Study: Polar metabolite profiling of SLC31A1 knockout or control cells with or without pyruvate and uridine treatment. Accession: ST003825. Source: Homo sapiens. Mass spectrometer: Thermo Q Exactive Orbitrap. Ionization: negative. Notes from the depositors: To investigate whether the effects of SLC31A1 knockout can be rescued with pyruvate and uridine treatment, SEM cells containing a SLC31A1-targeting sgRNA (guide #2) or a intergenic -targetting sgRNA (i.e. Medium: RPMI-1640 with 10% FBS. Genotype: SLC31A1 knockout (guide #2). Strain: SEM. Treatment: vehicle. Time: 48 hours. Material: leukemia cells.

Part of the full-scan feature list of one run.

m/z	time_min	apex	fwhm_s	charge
336.058	11.46	1.9e5	29	-
277.018	11.46	1.1e5	18	-
171.067	11.46	9.5e4	11	-
150.002	11.46	9.1e4	25	-
110.970	11.48	2.8e5	18	-
200.966	11.48	1.9e5	18	-
130.966	11.48	1.1e5	15	-
88.980	11.48	1.1e5	12	-
410.047	11.48	1.0e5	21	-
153.987	11.48	8.1e4	6	-
251.078	11.48	7.6e4	17	-
299.918	11.48	7.5e4	11	-
364.053	11.50	2.2e5	17	-
305.063	11.50	1.0e5	17	-
204.999	11.51	9.7e5	14	1
88.991	11.51	2.5e5	15	-
265.020	11.51	2.3e5	9	-
186.965	11.51	1.5e5	17	-
235.010	11.51	1.4e5	10	-
155.035	11.51	1.3e5	26	-
292.068	11.51	1.0e5	27	-
307.030	11.51	7.8e4	13	-
538.085	11.51	7.8e4	14	-
397.042	11.51	7.3e4	31	-
408.060	11.51	7.2e4	17	-
588.077	11.53	1.4e5	12	1
203.020	11.53	9.7e5	14	1
409.044	11.53	7.8e5	21	-
385.042	11.53	7.6e4	8	-
408.047	11.56	1.9e5	17	-
89.011	11.56	1.5e5	9	-
357.047	11.56	1.2e5	14	-
145.051	11.56	1.2e5	17	-
115.076	11.56	1.1e5	25	-
115.040	11.56	1.0e5	23	-
288.950	11.58	1.6e5	23	-
210.973	11.58	2.4e5	21	-
231.015	11.58	2.4e5	21	-
611.150	11.58	2.1e5	13	-
231.051	11.58	1.1e5	20	-
225.538	11.58	8.8e4	11	-
159.030	11.58	8.4e4	8	-
276.073	11.58	8.2e4	6	-
185.009	11.58	7.4e4	8	-
411.079	11.58	7.3e4	51	-
425.095	11.60	3.9e5	43	-
363.094	11.61	2.1e5	12	1
452.083	11.61	1.9e5	12	-
149.046	11.61	7.3e4	12	-
617.157	11.63	2.5e5	10	-
186.005	11.63	5.4e5	17	-
112.988	11.63	3.0e5	12	-
142.015	11.63	2.7e5	20	-
187.025	11.63	1.4e5	29	-
459.079	11.63	1.2e5	20	1
261.073	11.63	1.1e5	9	-
328.980	11.63	9.7e4	10	-
170.010	11.63	8.4e4	12	-
467.069	11.63	7.5e4	12	-
308.979	11.66	4.0e5	20	1
119.035	11.66	1.7e5	148	-
611.114	11.66	1.2e5	17	1
426.098	11.66	1.1e5	17	1
143.035	11.66	1.0e5	6	-
306.998	11.66	9.9e4	11	-
118.942	11.66	9.9e4	14	-
139.004	11.66	9.5e4	70	-
308.073	11.66	8.6e4	8	2
96.960	11.69	1.5e6	9	-
439.054	11.69	5.5e5	11	1
293.052	11.69	4.2e5	18	-
312.008	11.69	1.9e5	38	-
438.058	11.69	1.7e5	8	-
272.041	11.69	1.3e5	11	-
187.098	11.69	7.5e4	8	-
98.956	11.69	7.2e4	9	-
217.036	11.71	6.1e5	17	1
513.091	11.71	5.9e5	15	-
124.017	11.71	3.9e5	12	-
347.027	11.71	2.1e5	17	-
211.002	11.71	1.6e5	26	-
511.075	11.71	1.5e5	14	-
197.973	11.71	1.1e5	8	-
539.985	11.71	1.0e5	13	-
482.962	11.74	5.0e5	16	1
125.024	11.74	2.7e5	29	-
423.023	11.74	2.7e5	4	-
391.033	11.74	2.4e5	27	1
320.063	11.74	2.2e5	17	1
350.042	11.74	2.0e5	8	-
393.048	11.74	1.1e5	3	-
257.982	11.74	1.1e5	4	-
172.026	11.74	8.1e4	20	-
129.092	11.74	7.9e4	9	-
514.095	11.76	1.1e5	12	-
351.038	11.76	6.4e5	11	1
365.037	11.76	3.5e5	15	1
449.076	11.76	2.4e5	21	1
504.931	11.76	1.9e5	17	1
261.025	11.76	1.5e5	17	-
512.095	11.76	1.4e5	17	-
78.959	11.76	1.4e5	14	-
390.982	11.76	1.3e5	26	-
199.171	11.76	1.1e5	73	-
152.036	11.76	8.0e4	11	-
84.009	11.76	7.2e4	6	-
362.085	11.78	2.8e5	12	-
313.004	11.79	8.0e5	43	1
87.009	11.79	7.0e5	6	-
153.990	11.79	4.6e5	8	-
233.031	11.79	2.3e5	18	-
123.009	11.79	2.2e5	38	-
100.988	11.79	2.2e5	8	-
251.962	11.79	1.5e5	12	-
362.052	11.79	1.4e5	18	-
123.993	11.79	1.3e5	11	-
166.055	11.79	1.1e5	18	-
153.019	11.79	9.9e4	12	-
269.015	11.79	9.8e4	9	-
413.095	11.79	9.2e4	5	-
215.978	11.79	8.7e4	14	-
553.106	11.79	7.4e4	23	-
381.069	11.79	7.2e4	12	-
153.990	11.81	7.3e5	8	-
198.062	11.81	5.1e5	9	-
244.047	11.81	4.5e5	12	1
335.063	11.81	4.3e5	83	1
318.047	11.81	2.6e5	35	-
237.025	11.81	1.5e5	13	-
134.047	11.81	1.1e5	38	-
448.078	11.81	1.1e5	19	-
449.094	11.81	9.4e4	6	-
305.064	11.81	8.8e4	12	-
293.176	11.81	8.8e4	418	-
465.089	11.81	7.3e4	6	-
197.979	11.84	1.5e6	11	-
91.022	11.84	3.3e5	454	-
98.490	11.84	2.8e5	15	-
96.004	11.84	2.3e5	14	-
290.968	11.84	1.9e5	9	-
463.987	11.84	1.5e5	14	1
419.085	11.84	1.4e5	6	-
491.105	11.84	1.2e5	30	-
408.087	11.84	9.2e4	13	-
300.037	11.84	7.8e4	26	-
361.078	11.84	7.7e4	5	-
198.987	11.86	1.1e6	17	-
153.945	11.86	3.6e5	9	-
351.058	11.86	2.3e5	15	1
153.986	11.86	2.1e5	6	-
137.036	11.86	2.0e5	385	-
471.100	11.86	1.9e5	15	-
461.096	11.86	1.3e5	6	-
379.070	11.86	7.9e4	12	-
509.114	11.86	7.7e4	5	-
151.994	11.89	1.2e6	9	-
135.986	11.89	9.0e5	17	-
110.991	11.89	8.8e5	15	-
197.974	11.89	6.7e5	11	-
124.994	11.89	5.1e5	17	-
107.991	11.89	3.2e5	15	-
139.994	11.89	3.1e5	14	-
138.986	11.89	2.3e5	18	-
294.994	11.89	1.6e5	11	-
199.171	11.89	1.2e5	6	-
138.002	11.89	1.2e5	6	-
126.986	11.89	1.1e5	17	-
360.030	11.89	1.0e5	16	-
344.979	11.89	9.9e4	12	-
257.982	11.89	9.7e4	5	-
418.963	11.89	8.8e4	9	-
460.901	11.89	7.5e4	9	-
493.085	11.89	7.4e4	6	-
539.126	11.89	7.3e4	23	-
136.994	11.92	1.5e6	15	-
333.047	11.92	1.4e6	29	-
207.015	11.92	1.1e6	15	-
125.007	11.92	7.8e5	18	-
87.009	11.92	5.5e5	5	-
421.063	11.92	5.3e5	16	1
154.008	11.92	1.9e5	8	-
164.018	11.92	1.6e5	18	-
110.000	11.92	1.3e5	18	-
177.029	11.92	1.3e5	54	-
309.965	11.92	1.3e5	14	1
310.989	11.92	1.2e5	5	-
379.052	11.92	1.1e5	8	-
128.968	11.92	8.0e4	6	-
581.102	11.92	7.7e4	18	-
359.026	11.94	5.0e5	17	-
154.994	11.94	3.6e5	17	-
212.990	11.94	3.1e5	17	-
112.988	11.94	3.0e5	15	-
219.969	11.94	2.3e5	23	-
201.982	11.94	1.7e5	94	-
161.036	11.94	1.7e5	9	-
124.998	11.94	1.2e5	15	-
114.020	11.94	1.2e5	12	-
507.101	11.94	1.2e5	49	-
153.976	11.94	1.1e5	9	-
